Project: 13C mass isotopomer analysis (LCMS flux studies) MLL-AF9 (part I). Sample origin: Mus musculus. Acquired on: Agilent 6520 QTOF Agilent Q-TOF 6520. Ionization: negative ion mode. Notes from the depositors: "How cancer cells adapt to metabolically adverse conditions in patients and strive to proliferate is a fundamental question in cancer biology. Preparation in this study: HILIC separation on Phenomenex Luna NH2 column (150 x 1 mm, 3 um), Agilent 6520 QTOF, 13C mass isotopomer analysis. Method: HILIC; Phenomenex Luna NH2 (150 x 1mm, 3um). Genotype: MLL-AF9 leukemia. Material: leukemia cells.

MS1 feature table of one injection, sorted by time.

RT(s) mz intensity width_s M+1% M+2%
1165 559.937 2.7e3 12 - -
1168 234.922 1.8e3 50 - -
1170 156.989 2.0e3 46 - -
1170 330.698 1.9e3 101 - -
1171 441.129 1.4e3 31 - -
1172 271.155 2.0e3 9 - -
1172 458.220 1.2e3 44 - -
1174 307.074 1.6e3 19 - -
1176 141.015 1.6e3 10 - -
1179 318.720 1.5e3 48 - -
1180 288.066 1.3e3 44 - -
1181 207.067 1.9e3 10 - -
1182 489.274 2.0e3 53 - -
1183 132.940 1.5e3 24 - -
1185 141.016 1.9e3 80 - -
1185 336.690 1.3e3 64 - -
1189 314.903 2.4e3 6 - -
1192 486.249 1.4e3 25 - -
1192 517.270 1.3e3 94 - -
1196 234.923 1.7e3 10 - -
1196 330.081 1.4e3 50 - -
1196 347.086 1.2e3 13 - -
1201 331.105 2.0e3 12 - -
1203 271.157 1.7e3 26 - -
1204 338.896 1.4e3 16 - -
1204 329.090 1.3e3 10 - -
1205 271.157 1.8e3 76 - -
1205 358.155 1.4e3 61 - -
1206 207.068 2.0e3 40 - -
1206 486.247 1.3e3 65 - -
1208 160.841 2.3e3 339 20 -
1208 344.031 1.5e3 83 - -
1210 258.762 1.8e3 32 - -
1210 488.270 1.5e3 30 - -
1214 286.908 2.0e3 13 - -
1215 489.273 1.8e3 105 36 -
1218 255.232 2.5e3 88 - -
1218 527.276 1.2e3 34 - -
1221 338.892 1.2e3 8 - -
1222 261.054 1.2e3 26 - -
1223 156.944 1.5e3 49 - -
1224 249.031 2.0e3 15 - -
1224 318.885 1.5e3 52 - -
1225 195.810 1.5e3 271 - -
1230 260.759 1.3e3 29 - -
1232 487.281 2.7e3 90 - -
1235 157.122 2.2e3 44 - -
1242 345.088 2.3e3 98 - -
1243 444.241 1.3e3 15 - -
1247 332.694 1.5e3 7 - -
1248 258.763 1.2e3 38 - -
1252 210.928 3.4e3 101 - -
1252 331.104 1.4e3 18 - -
1255 618.232 2.2e3 225 - -
1256 672.222 1.3e3 99 - -
1258 234.922 2.4e3 70 - -
1258 329.092 1.2e3 61 - -
1260 156.944 1.7e3 33 - -
1261 331.100 1.2e3 44 - -
1263 162.838 2.4e3 237 - -
1264 997.018 2.0e3 9 - -
1265 440.871 3.2e3 74 - -
1265 249.032 1.9e3 10 - -
1266 143.107 1.4e3 148 - -
1267 434.890 1.3e3 17 - -
1268 288.908 1.3e3 46 - -
1271 141.015 2.7e3 26 - -
1271 705.994 1.8e3 6 - -
1271 434.894 1.3e3 8 - -
1273 636.244 2.2e3 406 - -
1273 141.018 1.5e3 9 - -
1274 246.888 1.2e3 29 - -
1276 337.897 2.1e3 67 - -
1280 381.904 1.4e3 71 - -
1281 337.894 1.9e3 5 - -
1286 470.256 1.9e3 23 - -
1286 333.916 1.2e3 7 - -
1287 337.899 1.7e3 6 - -
1288 288.911 1.5e3 32 - -
1290 207.070 2.0e3 11 - -
1293 325.027 1.3e3 7 - -
1293 271.156 1.2e3 29 - -
1294 249.035 2.0e3 36 - -
1298 672.220 1.4e3 133 - -
1300 255.232 2.8e3 88 - -
1300 214.913 2.7e3 109 - -
1302 442.869 1.5e3 53 - -
1307 325.029 1.2e3 6 35 -
1308 470.255 1.5e3 33 - -
1309 335.901 2.5e3 79 - -
1313 617.237 1.8e3 204 - -
1313 249.035 1.7e3 44 - -
1313 382.900 1.2e3 21 - -
1315 157.122 2.2e3 97 - -
1321 503.277 1.3e3 8 - -
1322 198.953 2.9e3 118 - -
1327 234.922 2.6e3 29 - -
1330 382.904 1.2e3 47 - -
1332 233.924 2.7e3 116 - -
1334 288.909 1.5e3 52 - -
1337 345.091 1.4e3 26 - -
1338 331.918 4.1e3 358 - -
1342 470.254 1.2e3 43 - -
1343 277.931 1.8e3 136 - -
1347 141.017 3.0e3 5 - -
1347 217.004 1.7e3 34 - -
1347 705.995 1.6e3 7 - -
1348 277.927 1.5e3 16 - -
1348 483.882 1.3e3 143 - -
1349 436.888 1.3e3 62 - -
1350 442.872 1.2e3 8 - -
1353 382.902 1.4e3 59 - -
1358 379.908 3.2e3 270 - -
1358 234.923 2.9e3 19 - -
1358 487.277 1.5e3 11 - -
1358 433.894 1.2e3 83 - -
1362 307.078 1.5e3 223 - -
1366 329.921 3.9e3 362 - -
1366 233.926 2.8e3 15 - -
1366 249.036 1.4e3 55 - -
1367 292.893 2.0e3 11 - -
1367 315.905 1.5e3 90 - -
1368 248.974 2.4e3 8 - -
1370 442.869 1.6e3 170 - -
1371 283.264 1.7e3 28 - -
1372 440.871 5.9e3 310 - -
1373 544.845 1.4e3 181 - -
1373 278.930 1.3e3 87 - -
1375 484.878 1.7e3 130 - -
1376 382.907 1.3e3 10 - -
1378 234.922 3.0e3 17 - -
1378 263.003 1.2e3 6 - -
1386 381.905 2.0e3 197 - -
1387 313.908 4.0e3 321 - -
1387 156.944 2.1e3 129 - -
1388 275.934 2.0e3 217 - -
1389 333.916 1.5e3 94 - -
1390 441.871 2.3e3 282 - -
1391 263.005 1.4e3 19 - -
1393 439.875 2.9e3 304 - -
1393 196.903 2.7e3 307 - -
1398 434.892 2.4e3 233 40 37
1400 283.262 1.3e3 21 - -
1401 198.954 3.3e3 266 - -
1401 195.811 1.3e3 75 - -
1402 635.248 1.5e3 134 - -
1403 277.931 1.6e3 45 - -
1407 311.911 3.8e3 321 - -
1410 248.971 2.3e3 18 - -
1410 288.910 1.8e3 54 - -
1416 315.904 1.2e3 42 - -
1417 263.008 1.4e3 14 - -
1421 115.076 1.3e3 13 - -
1421 672.221 1.2e3 158 - -
1422 263.006 1.4e3 26 - -
1424 134.893 1.2e3 42 - -
1426 255.232 2.3e3 30 27 -
1426 283.264 1.8e3 137 24 -
1427 141.017 1.7e3 70 - -
1427 278.929 1.2e3 45 - -
1428 217.002 3.0e3 14 - -
1433 382.903 1.3e3 39 - -
1436 214.913 3.3e3 275 - -
1436 307.077 1.5e3 45 - -
1436 249.036 1.3e3 48 - -
1439 248.974 1.9e3 7 - -
1440 288.913 1.7e3 13 - -
1442 315.905 1.4e3 75 - -
1444 318.887 2.3e3 174 - -
1444 362.894 1.7e3 188 - -
1445 333.916 1.4e3 116 - -
1445 310.902 1.2e3 47 - -
1448 233.924 3.5e3 144 - -
1449 397.864 1.2e3 104 - -
1454 288.909 1.6e3 29 - -
1463 263.008 1.3e3 7 - -
1467 337.898 3.7e3 285 - -
1468 335.901 3.5e3 250 - -
1470 274.879 1.3e3 13 - -
1472 318.887 2.0e3 136 - -
1472 636.248 1.6e3 8 - -
1482 174.954 4.4e3 458 - -
1483 277.931 1.7e3 89 - -
1485 503.274 1.2e3 150 - -
1492 518.849 1.4e3 173 - -
1505 275.935 2.0e3 55 - -
1509 263.005 2.0e3 115 - -
1514 156.945 2.2e3 145 - -
1515 234.922 3.7e3 208 - -
1516 255.231 1.8e3 14 - -
1518 277.932 1.3e3 20 - -
1521 195.810 1.4e3 58 - -
1521 261.918 1.3e3 32 - -
1531 441.869 1.5e3 11 - -
1535 217.002 2.1e3 27 - -
1538 277.928 1.4e3 8 - -
1546 277.932 1.3e3 26 - -
1551 233.924 3.4e3 108 - -
1551 396.864 2.8e3 281 - -
1551 362.893 1.4e3 48 - -
